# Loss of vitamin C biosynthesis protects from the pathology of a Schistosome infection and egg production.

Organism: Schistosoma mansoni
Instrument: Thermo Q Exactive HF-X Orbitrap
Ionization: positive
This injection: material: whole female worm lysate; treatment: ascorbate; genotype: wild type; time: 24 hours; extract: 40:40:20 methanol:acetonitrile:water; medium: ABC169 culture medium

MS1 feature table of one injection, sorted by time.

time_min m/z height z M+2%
7.67 147.061 4.5e5 - -
7.67 130.058 3.0e5 - -
7.67 300.470 2.7e5 - -
7.67 132.091 2.6e5 - -
7.67 89.512 1.4e5 - -
7.69 147.086 5.3e5 - -
7.69 146.081 4.1e5 - -
7.69 249.155 3.3e5 - -
7.69 109.076 2.3e5 - -
7.69 230.139 2.2e5 - -
7.69 97.039 1.9e5 - -
7.69 373.035 1.9e5 - -
7.71 314.111 1.0e6 - -
7.71 853.132 2.6e5 - -
7.71 170.057 1.8e5 - -
7.73 524.097 1.4e6 - -
7.73 147.081 1.3e6 - -
7.73 168.085 7.5e5 - -
7.73 147.066 6.2e5 - -
7.73 168.004 5.9e5 - -
7.73 147.084 3.9e5 - -
7.73 540.071 3.5e5 - -
7.73 168.055 3.1e5 - -
7.73 168.027 1.8e5 - -
7.73 345.126 1.7e5 - -
7.75 357.061 6.8e5 - -
7.75 198.076 3.6e5 - -
7.75 858.170 1.3e5 - -
7.77 258.144 5.1e5 - -
7.77 169.040 4.7e5 - -
7.77 87.044 4.5e5 - -
7.77 682.141 3.9e5 - -
7.77 502.115 3.3e5 - -
7.77 151.017 3.2e5 - -
7.77 331.095 3.1e5 - -
7.77 72.044 3.1e5 - -
7.77 998.189 2.3e5 - -
7.77 73.789 1.6e5 - -
7.77 167.048 1.4e5 - -
7.77 166.107 1.2e5 - -
7.79 205.999 1.8e6 - -
7.79 831.151 1.1e6 1 -
7.79 126.022 7.5e5 - -
7.79 102.091 3.2e5 - -
7.80 574.093 1.2e6 1 -
7.80 87.055 9.2e5 - -
7.80 86.060 7.3e5 - -
7.80 351.109 3.4e5 - -
7.80 428.035 3.3e5 - -
7.80 184.068 3.2e5 - -
7.80 358.207 3.2e5 - -
7.80 379.130 2.9e5 - -
7.80 169.043 2.8e5 - -
7.80 760.582 2.4e5 - -
7.80 323.144 2.3e5 - -
7.80 84.064 2.1e5 - -
7.80 469.069 2.0e5 - -
7.80 811.602 1.8e5 - -
7.80 423.170 1.5e5 - -
7.80 213.094 1.4e5 - -
7.80 363.135 1.2e5 - -
7.80 741.129 1.1e5 - -
7.82 542.066 7.7e5 1 -
7.82 132.101 5.1e5 - -
7.82 524.056 3.7e5 - -
7.82 116.034 3.0e5 - -
7.82 537.086 2.7e5 - -
7.82 322.106 2.6e5 - -
7.82 475.126 2.4e5 - -
7.82 154.044 2.4e5 - -
7.82 184.119 2.2e5 - -
7.82 148.073 2.2e5 - -
7.84 532.140 4.5e5 - -
7.84 332.561 4.5e5 - -
7.84 348.190 2.5e5 - -
7.84 1011.176 2.1e5 - -
7.84 206.991 1.2e5 - -
7.86 233.113 5.3e5 - -
7.86 97.028 4.6e5 - -
7.86 950.817 4.4e5 - -
7.86 148.056 3.3e5 - -
7.86 97.076 2.2e5 - -
7.86 637.134 2.2e5 - -
7.86 431.235 1.9e5 - -
7.86 346.160 1.7e5 - -
7.86 155.042 1.7e5 - -
7.86 356.144 1.6e5 - -
7.86 199.180 1.6e5 - -
7.86 201.086 1.2e5 - -
7.86 208.169 1.2e5 - -
7.88 118.061 3.8e5 - -
7.88 568.184 2.6e5 - -
7.88 445.152 2.2e5 - -
7.88 204.995 2.0e5 - -
7.88 212.102 1.3e5 - -
7.88 372.100 1.3e5 - -
7.88 403.180 1.0e5 - -
7.88 149.057 1.0e5 - -
7.90 148.057 4.9e5 - -
7.90 450.181 2.1e5 - -
7.90 618.315 1.9e5 - -
7.90 266.123 1.6e5 - -
7.90 591.211 1.5e5 - -
7.90 148.046 1.2e5 - -
7.90 761.587 1.1e5 - -
7.90 77.021 1.1e5 - -
7.90 386.214 1.1e5 - -
7.90 228.097 1.1e5 - -
7.90 152.070 1.1e5 - -
7.90 473.197 9.8e4 - -
7.92 308.080 2.3e5 - -
7.92 719.270 1.9e5 - -
7.92 359.192 1.9e5 - -
7.92 412.112 1.4e5 - -
7.92 307.990 1.3e5 - -
7.92 473.118 1.2e5 - -
7.92 252.048 1.1e5 - -
7.94 227.113 1.7e6 1 -
7.94 144.982 8.8e5 - -
7.94 195.003 3.2e5 - -
7.94 150.064 2.7e5 - -
7.94 951.157 2.6e5 - -
7.94 308.100 2.5e5 - -
7.94 448.164 2.3e5 - -
7.94 332.068 2.1e5 - -
7.94 741.252 1.9e5 - -
7.94 212.037 1.6e5 - -
7.94 373.098 1.4e5 - -
7.94 618.222 1.3e5 - -
7.94 175.107 1.2e5 - -
7.94 585.107 1.1e5 - -
7.96 238.045 1.3e6 - -
7.96 88.039 1.2e6 - -
7.96 254.018 6.2e5 - -
7.96 951.042 3.8e5 - -
7.96 472.164 3.6e5 - -
7.96 810.598 3.4e5 - -
7.96 950.598 3.1e5 3 -
7.96 475.279 3.0e5 - -
7.96 198.052 2.5e5 - -
7.96 496.213 2.3e5 - -
7.96 204.134 2.2e5 - -
7.96 261.144 2.1e5 - -
7.96 311.122 1.7e5 - -
7.96 415.142 1.6e5 - -
7.96 618.817 1.5e5 - -
7.96 431.117 1.4e5 - -
7.96 488.137 1.3e5 - -
7.96 96.064 9.1e4 - -
7.98 248.160 1.5e6 - -
7.98 131.118 1.2e6 - -
7.98 146.980 4.0e5 - -
7.98 576.191 3.1e5 - -
7.98 361.100 2.0e5 - -
7.98 263.073 1.9e5 - -
7.98 158.081 1.9e5 - -
7.98 1010.715 1.7e5 - -
7.98 251.054 1.5e5 - -
7.98 273.174 1.3e5 - -
7.98 170.095 1.1e5 - -
7.99 260.026 1.4e5 - -
7.99 328.111 1.2e5 - -
7.99 105.042 1.0e5 - -
8.01 115.086 1.5e5 - -
8.03 272.171 9.5e5 - -
8.03 198.085 4.1e5 - -
8.03 184.028 3.8e5 - -
8.03 214.058 2.3e5 - -
8.03 395.160 1.9e5 - -
8.03 212.089 1.8e5 - -
8.03 120.081 1.8e5 - -
8.03 212.152 1.4e5 - -
8.03 239.094 1.1e5 - -
8.05 113.071 6.2e5 - -
8.05 950.708 3.7e5 - -
8.05 951.375 1.7e5 - -
8.05 129.102 1.1e5 - -
8.07 559.156 1.5e6 1 -
8.07 86.096 1.3e6 - -
8.07 206.055 9.8e5 - -
8.07 367.139 5.5e5 - -
8.07 98.984 4.0e5 - -
8.07 222.029 3.7e5 - -
8.07 156.065 2.5e5 - -
8.07 408.007 2.5e5 - -
8.07 241.079 2.2e5 - -
8.07 340.027 1.9e5 - -
8.07 591.101 1.8e5 - -
8.07 100.112 1.6e5 - -
8.07 783.571 1.6e5 - -
8.07 126.102 1.6e5 - -
8.07 140.010 1.4e5 - -
8.07 248.059 1.3e5 - -
8.07 155.081 1.1e5 - -
8.07 113.107 1.0e5 - -
8.07 257.053 9.6e4 - -
8.07 788.614 9.6e4 - -
8.07 806.566 7.6e4 - -
8.09 298.100 1.6e6 1 -
8.09 426.046 1.5e6 - -
